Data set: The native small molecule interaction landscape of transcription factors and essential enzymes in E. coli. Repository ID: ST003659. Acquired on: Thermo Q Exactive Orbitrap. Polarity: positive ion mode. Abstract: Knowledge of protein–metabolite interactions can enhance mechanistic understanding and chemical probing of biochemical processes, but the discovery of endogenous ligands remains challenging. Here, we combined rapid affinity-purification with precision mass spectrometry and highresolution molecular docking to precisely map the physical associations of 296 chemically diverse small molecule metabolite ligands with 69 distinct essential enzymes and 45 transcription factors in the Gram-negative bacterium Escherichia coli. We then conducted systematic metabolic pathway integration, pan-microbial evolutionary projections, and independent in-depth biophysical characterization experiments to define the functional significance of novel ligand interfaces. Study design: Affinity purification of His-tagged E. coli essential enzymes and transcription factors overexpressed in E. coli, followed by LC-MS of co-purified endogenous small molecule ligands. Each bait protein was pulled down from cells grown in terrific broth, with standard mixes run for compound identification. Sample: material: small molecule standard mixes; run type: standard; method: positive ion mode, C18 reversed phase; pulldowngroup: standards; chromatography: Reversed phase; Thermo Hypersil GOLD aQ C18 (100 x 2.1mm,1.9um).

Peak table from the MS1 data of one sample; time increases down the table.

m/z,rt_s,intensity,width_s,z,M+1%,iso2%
395.189,223,1.3e5,4,-,-,-
400.228,223,1.1e5,5,-,-,-
349.077,223,8.5e4,6,-,-,-
273.101,223,7.1e4,11,-,-,-
310.202,223,6.8e4,4,-,-,-
284.072,223,5.1e4,8,-,-,-
373.150,223,4.2e4,7,-,-,-
214.181,223,4.0e4,4,-,-,-
243.024,223,3.9e4,8,-,-,-
339.048,223,3.4e4,7,-,-,-
211.097,223,3.3e4,22,-,-,-
227.092,223,3.2e4,5,-,-,-
288.066,223,2.6e4,8,-,-,-
299.128,223,2.1e4,12,-,-,-
275.127,223,1.8e4,25,-,-,-
282.149,224,2.5e5,5,-,-,-
402.207,224,1.4e5,6,1,32,-
347.169,224,1.4e5,14,-,-,-
221.097,224,8.0e4,4,-,-,-
383.147,224,5.8e4,5,-,-,-
300.160,224,5.7e4,5,-,-,-
249.149,224,5.0e4,12,-,-,-
320.295,224,3.0e4,10,-,-,-
265.016,225,2.3e5,10,-,-,-
271.097,225,2.2e5,5,-,-,-
239.086,225,1.3e5,9,-,-,-
315.123,225,8.7e4,5,-,-,-
235.097,225,8.1e4,6,-,-,-
388.174,225,7.8e4,5,-,-,-
319.217,225,6.4e4,5,-,-,-
267.081,225,5.5e4,9,-,-,-
336.174,225,4.5e4,4,-,-,-
259.118,225,4.3e4,18,-,-,-
369.152,225,4.0e4,12,-,-,-
355.187,225,4.0e4,6,-,-,-
253.065,225,3.9e4,8,-,-,-
578.239,225,3.3e4,11,-,-,-
375.192,225,2.8e4,5,-,-,-
285.113,225,2.6e4,11,-,-,-
267.054,225,2.5e4,6,-,-,-
249.042,225,2.4e4,5,-,-,-
241.107,225,2.1e4,13,-,-,-
243.159,225,2.0e4,18,-,-,-
335.148,225,1.8e4,12,-,-,-
408.197,227,1.4e5,4,-,-,-
233.118,227,1.2e5,10,-,-,-
282.222,227,9.1e4,7,-,-,-
264.032,227,8.6e4,4,-,-,-
159.081,227,7.7e4,6,-,-,-
187.076,227,7.1e4,6,-,-,-
396.181,227,5.6e4,6,1,40,-
173.060,227,5.0e4,6,-,-,-
345.233,227,4.9e4,5,-,-,-
332.150,227,3.4e4,17,-,-,-
384.142,228,2.6e5,5,1,21,-
288.123,228,1.8e5,5,1,17,-
334.165,228,1.1e5,5,-,-,-
348.090,228,9.1e4,4,-,-,-
368.243,228,8.8e4,5,-,-,-
295.325,228,8.5e4,4,-,-,-
407.218,228,8.3e4,5,-,-,-
255.031,228,7.2e4,5,-,-,-
178.123,228,6.4e4,6,-,-,-
411.264,228,6.0e4,4,-,-,-
236.128,228,5.8e4,4,-,-,-
321.169,228,4.9e4,29,-,-,-
328.213,228,4.5e4,9,-,-,-
363.053,228,4.2e4,4,-,-,-
261.110,228,2.9e4,12,-,-,-
405.176,228,2.6e4,19,-,-,-
191.086,228,2.1e4,4,-,-,-
297.132,228,2.0e4,11,-,-,-
251.976,228,1.7e4,16,-,-,-
328.154,229,2.3e5,5,1,31,-
331.116,229,1.5e5,12,1,35,-
243.068,229,1.4e5,4,-,-,-
330.170,229,1.4e5,5,-,-,-
246.149,229,1.4e5,9,-,-,-
431.210,229,1.4e5,4,-,-,-
316.097,229,1.3e5,4,-,-,-
355.139,229,1.3e5,4,-,-,-
398.160,229,1.3e5,6,-,-,-
321.082,229,1.1e5,4,-,-,-
302.082,229,7.9e4,4,-,-,-
279.045,229,7.0e4,8,-,-,-
303.072,229,6.4e4,6,-,-,-
227.096,229,6.3e4,4,-,-,-
275.094,229,6.0e4,3,-,-,-
311.148,229,6.0e4,14,-,-,-
283.118,229,5.7e4,8,-,-,-
392.201,229,5.4e4,5,-,-,-
216.102,229,5.1e4,5,-,-,-
373.199,229,4.8e4,6,-,-,-
312.159,229,4.6e4,5,-,-,-
333.206,229,4.2e4,12,-,-,-
283.027,229,4.1e4,9,-,-,-
173.097,229,3.4e4,9,-,-,-
237.092,229,3.3e4,5,-,-,-
388.998,229,3.2e4,13,-,-,-
225.057,229,2.9e4,6,-,-,-
313.143,229,2.7e4,12,-,-,-
313.164,229,2.4e4,29,-,-,-
258.037,229,2.3e4,6,-,-,-
187.097,229,1.9e4,79,-,-,-
436.234,229,1.9e4,22,-,-,-
313.274,229,1.7e4,14,-,-,-
264.008,230,2.1e5,9,-,-,-
373.228,230,1.2e5,4,-,-,-
226.952,230,7.1e4,9,-,-,-
186.065,230,6.8e4,5,-,-,-
235.977,230,5.9e4,7,-,-,-
316.206,230,3.8e4,5,-,-,-
231.160,230,3.7e4,4,-,-,-
236.014,230,3.5e4,11,-,-,-
260.014,230,3.5e4,6,-,-,-
337.200,230,3.2e4,16,-,-,-
252.168,230,3.1e4,4,-,-,-
303.122,230,3.0e4,11,-,-,-
224.063,230,2.7e4,7,-,-,-
349.163,230,2.7e4,25,-,-,-
172.133,230,2.6e4,4,-,-,-
441.210,230,2.6e4,10,-,-,-
200.107,230,2.5e4,6,-,-,-
295.117,230,2.3e4,13,-,-,-
369.100,230,1.6e4,5,-,-,-
237.149,231,1.7e5,9,-,-,-
356.280,231,1.6e5,5,1,24,-
299.110,231,8.2e4,4,-,-,-
210.157,231,4.7e4,7,-,-,-
251.092,231,3.9e4,7,-,-,-
199.097,231,3.9e4,10,-,-,-
201.091,231,3.3e4,10,-,-,-
284.186,231,3.2e4,5,-,-,-
193.086,231,2.5e4,17,-,-,-
229.144,231,2.4e4,6,-,-,-
265.107,231,2.0e4,13,-,-,-
245.079,232,2.5e5,4,-,-,-
274.253,232,1.8e5,5,1,21,-
223.097,232,1.1e5,8,-,-,-
323.022,232,8.1e4,4,-,-,-
368.147,232,7.0e4,12,-,-,-
336.232,232,6.4e4,11,1,33,-
454.223,232,5.0e4,5,-,-,-
438.199,232,4.6e4,4,-,-,-
233.165,232,3.7e4,5,-,-,-
588.245,232,3.6e4,8,-,-,-
181.050,232,3.3e4,11,-,-,-
369.227,232,1.8e4,12,-,-,-
425.207,233,1.9e5,4,-,-,-
287.092,233,8.9e4,4,-,-,-
422.197,233,7.8e4,4,-,-,-
249.149,233,6.8e4,4,-,-,-
264.123,233,6.6e4,4,-,-,-
432.239,233,6.5e4,5,-,-,-
307.097,233,6.2e4,5,-,-,-
213.091,233,3.6e4,4,-,-,-
336.160,233,3.6e4,5,-,-,-
315.196,233,2.5e4,5,-,-,-
290.118,234,1.4e5,4,-,-,-
326.160,234,1.4e5,12,-,-,-
313.199,234,1.3e5,5,-,-,-
285.131,234,9.5e4,6,-,-,-
323.058,234,8.5e4,4,-,-,-
245.115,234,4.7e4,13,-,-,-
240.160,234,4.5e4,5,-,-,-
365.136,234,3.6e4,9,-,-,-
283.154,235,2.6e5,11,1,18,-
344.160,235,1.9e5,8,-,-,-
366.134,235,1.3e5,7,1,24,-
266.173,235,9.3e4,5,-,-,-
307.152,235,6.1e4,25,-,-,-
244.191,235,5.6e4,4,-,-,-
289.141,235,5.6e4,11,-,-,-
308.128,235,5.4e4,6,-,-,-
381.188,235,4.7e4,18,-,-,-
434.254,235,4.2e4,5,-,-,-
294.178,235,2.1e4,6,-,-,-
394.163,236,2.1e5,4,-,-,-
326.151,236,1.7e5,4,-,-,-
419.079,236,1.6e5,5,-,-,-
316.154,236,1.5e5,8,1,28,28
279.195,236,1.5e5,6,-,-,-
231.135,236,9.4e4,5,-,-,-
180.136,236,8.9e4,5,-,-,-
417.238,236,8.0e4,4,-,-,-
300.159,236,6.5e4,7,-,-,-
427.084,236,6.3e4,4,-,-,-
382.238,236,5.9e4,7,-,-,-
405.290,236,4.5e4,5,-,-,-
240.138,236,4.4e4,5,-,-,-
367.174,236,2.2e4,22,-,-,-
273.101,237,2.7e5,5,-,-,-
342.228,237,2.7e5,6,1,18,-
317.150,237,2.5e5,6,1,17,-
225.057,237,2.3e5,4,-,-,-
227.058,237,2.2e5,4,-,-,-
303.089,237,2.2e5,5,-,-,-
255.090,237,2.1e5,4,-,-,-
257.084,237,2.0e5,5,-,-,-
269.047,237,1.9e5,5,-,-,-
269.067,237,1.6e5,4,-,-,-
284.071,237,1.6e5,4,-,-,-
319.154,237,1.5e5,10,1,18,-
357.118,237,1.5e5,5,-,-,-
377.157,237,1.4e5,7,-,-,-
209.085,237,1.3e5,4,-,-,-
263.143,237,1.3e5,4,-,-,-
257.123,237,1.3e5,5,-,-,-
251.037,237,1.2e5,5,-,-,-
261.034,237,1.2e5,5,-,-,-
347.277,237,1.2e5,4,-,-,-
249.152,237,1.2e5,5,-,-,-
403.160,237,1.1e5,6,-,-,-
425.142,237,1.1e5,4,-,-,-
330.076,237,1.1e5,5,-,-,-
370.259,237,1.1e5,4,-,-,-
298.087,237,1.1e5,4,-,-,-
344.092,237,1.0e5,5,-,-,-
302.081,237,1.0e5,4,-,-,-
192.138,237,9.8e4,4,-,-,-
241.111,237,9.5e4,4,-,-,-
177.146,237,9.3e4,4,-,-,-
228.196,237,8.9e4,5,-,-,-
229.053,237,8.0e4,4,-,-,-
270.065,237,7.3e4,4,-,-,-
426.321,237,7.3e4,4,-,-,-
303.071,237,6.9e4,4,-,-,-
338.138,237,6.7e4,6,-,-,-
325.163,237,6.4e4,23,-,-,-
375.141,237,6.4e4,4,-,-,-
195.157,237,6.3e4,5,-,-,-
287.078,237,6.1e4,4,-,-,-
333.105,237,5.9e4,4,-,-,-
312.066,237,5.4e4,4,-,-,-
283.063,237,5.4e4,4,-,-,-
202.217,237,5.2e4,4,-,-,-
339.047,237,4.8e4,4,-,-,-
309.131,237,4.0e4,17,-,-,-
279.045,237,3.8e4,4,-,-,-
362.217,237,2.5e4,8,-,-,-
410.196,238,1.8e5,8,1,31,-
262.238,238,1.2e5,7,-,-,-
417.152,238,9.2e4,6,-,-,-
279.093,238,7.9e4,6,-,-,-
360.180,238,4.9e4,6,-,-,-
179.143,238,4.6e4,87,-,-,-
335.148,238,4.2e4,9,-,-,-
309.206,238,2.8e4,19,-,-,-
260.164,239,1.8e5,5,-,-,-
374.160,239,6.9e4,17,-,-,-
322.163,239,6.4e4,8,-,-,-
366.144,239,5.3e4,4,-,-,-
455.225,239,4.5e4,13,-,-,-
359.149,239,3.5e4,8,-,-,-
231.102,239,3.4e4,6,-,-,-
187.112,239,2.6e4,8,-,-,-
188.083,240,2.2e5,6,-,-,-
192.114,240,2.0e5,5,-,-,-
429.248,240,1.5e5,4,-,-,-
311.127,240,1.0e5,4,-,-,-
151.075,240,9.4e4,13,-,-,-
213.055,240,8.3e4,10,-,-,-
435.065,240,6.8e4,4,-,-,-
376.212,240,6.0e4,5,-,-,-
451.230,240,5.3e4,6,-,-,-
338.232,241,2.7e5,4,-,-,-
193.159,241,2.6e5,9,1,13,-
273.152,241,1.9e5,4,-,-,-
259.097,241,1.2e5,10,-,-,-
290.178,241,1.2e5,4,-,-,-
176.081,241,1.1e5,3,-,-,-
385.204,241,9.4e4,5,-,-,-
448.119,241,8.2e4,4,-,-,-
391.142,241,7.8e4,4,-,-,-
434.139,241,7.8e4,4,-,-,-
409.220,241,3.4e4,13,-,-,-
383.206,241,3.1e4,13,-,-,-
255.031,241,2.9e4,5,-,-,-
299.128,242,2.7e5,6,-,-,-
711.314,242,2.1e5,4,-,-,-
401.206,242,1.8e5,5,-,-,-
263.201,242,1.6e5,10,-,-,-
420.142,242,1.4e5,7,1,27,-
351.178,242,1.3e5,7,-,-,-
203.068,242,1.3e5,5,-,-,-
180.078,242,1.2e5,5,-,-,-
436.209,242,1.1e5,6,1,37,77
358.165,242,1.1e5,5,-,-,-
281.011,242,1.0e5,6,-,-,-
282.170,242,8.2e4,8,-,-,-
429.122,242,7.9e4,6,-,-,-
186.065,242,7.4e4,5,-,-,-
396.237,242,6.9e4,4,-,-,-
249.112,242,6.2e4,15,-,-,-
240.196,242,5.8e4,7,-,-,-
390.227,242,5.5e4,5,-,-,-
356.206,242,4.7e4,8,-,-,-
403.211,242,3.3e4,9,-,-,-
379.174,242,3.1e4,21,-,-,-
217.086,242,3.0e4,13,-,-,-
201.073,242,2.7e4,36,-,-,-
179.107,243,2.4e5,8,-,-,-
333.196,243,2.1e5,5,1,27,-
322.201,243,1.3e5,5,-,-,-
239.164,243,1.3e5,8,-,-,-
245.175,243,9.4e4,5,-,-,-
225.196,243,9.1e4,5,-,-,-
247.169,243,8.0e4,25,-,-,-
400.175,243,8.0e4,15,-,-,-
215.128,243,4.9e4,4,-,-,-
231.159,243,4.1e4,4,-,-,-
259.190,243,4.1e4,5,-,-,-
424.212,243,3.7e4,5,-,-,-
205.970,243,3.6e4,6,-,-,-
241.216,243,3.5e4,50,-,-,-
399.347,243,3.4e4,64,-,-,-
261.147,243,3.0e4,12,-,-,-
175.148,244,2.7e5,5,-,-,-
223.064,244,2.5e5,13,-,-,-
481.270,244,2.0e5,7,-,-,-
467.254,244,1.8e5,7,1,37,-
728.331,244,1.7e5,4,-,-,-
211.169,244,1.7e5,6,-,-,-
443.233,244,1.5e5,5,1,45,-
237.079,244,1.2e5,15,-,-,-
746.293,244,1.2e5,5,-,-,-
227.022,244,4.9e4,9,-,-,-
367.210,244,4.8e4,12,-,-,-
207.102,244,4.4e4,23,-,-,-
411.847,244,4.3e4,57,-,-,-
263.056,244,3.7e4,7,-,-,-
391.210,244,3.1e4,8,-,-,-
178.078,245,2.2e5,4,-,-,-
231.135,245,2.1e5,5,-,-,-
408.196,245,1.9e5,4,-,-,-
462.111,245,1.9e5,4,-,-,-
309.078,245,1.9e5,5,-,-,-
453.238,245,1.8e5,6,-,-,-
235.133,245,1.7e5,10,-,-,-
370.201,245,1.6e5,4,-,-,-
298.144,245,1.6e5,5,1,20,-
457.244,245,1.6e5,4,-,-,-
411.190,245,1.4e5,6,-,-,-
272.165,245,1.2e5,6,-,-,-
407.244,245,1.2e5,5,-,-,-
225.043,245,1.1e5,13,-,-,-
408.228,245,7.6e4,4,-,-,-
479.225,245,7.5e4,8,-,-,-
400.142,245,6.9e4,4,-,-,-
372.232,245,5.9e4,4,-,-,-
448.187,245,5.8e4,5,-,-,-
378.212,245,5.7e4,8,-,-,-
183.138,245,5.3e4,32,-,-,-
224.063,245,4.8e4,8,-,-,-
253.107,245,4.4e4,14,-,-,-
319.188,245,3.4e4,8,-,-,-
161.132,245,3.1e4,10,-,-,-
412.223,246,2.6e5,5,-,-,-
241.141,246,2.2e5,6,-,-,-
430.095,246,2.1e5,9,1,27,-
327.008,246,1.7e5,6,-,-,-
350.196,246,1.6e5,4,-,-,-
436.234,246,1.6e5,5,-,-,-
329.005,246,1.6e5,6,-,-,-
283.190,246,1.3e5,6,-,-,-
452.080,246,1.3e5,6,-,-,-
251.000,246,1.0e5,5,-,-,-
174.128,246,9.8e4,9,-,-,-
181.159,246,8.0e4,18,-,-,-
225.073,246,6.2e4,7,-,-,-
225.132,246,3.8e4,186,-,-,-
241.180,246,3.8e4,16,-,-,-
267.268,246,3.7e4,221,-,-,-
337.163,246,3.4e4,23,-,-,-
370.163,247,2.7e5,8,-,-,-
185.154,247,2.5e5,6,-,-,-
425.126,247,1.9e5,5,-,-,-
223.169,247,1.5e5,13,-,-,-
274.253,247,1.5e5,5,-,-,-
230.154,247,6.7e4,4,-,-,-
225.112,247,6.0e4,14,-,-,-
390.191,247,5.5e4,4,-,-,-
213.148,247,3.7e4,7,-,-,-
392.288,247,3.6e4,129,-,-,-
233.190,247,3.5e4,17,-,-,-
267.195,248,2.6e5,7,-,-,-
256.133,248,2.4e5,7,1,23,-
261.185,248,2.1e5,5,-,-,-
366.197,248,1.6e5,4,-,-,-
343.211,248,1.5e5,5,-,-,-
433.094,248,1.5e5,7,-,-,-
360.238,248,1.4e5,5,-,-,-
323.233,248,1.3e5,4,-,-,-
275.128,248,1.3e5,10,-,-,-
338.196,248,1.2e5,10,-,-,-
207.174,248,1.2e5,6,-,-,-
258.149,248,1.1e5,7,-,-,-
393.217,248,9.7e4,4,-,-,-
165.127,248,7.9e4,22,-,-,-
367.121,248,6.8e4,5,-,-,-
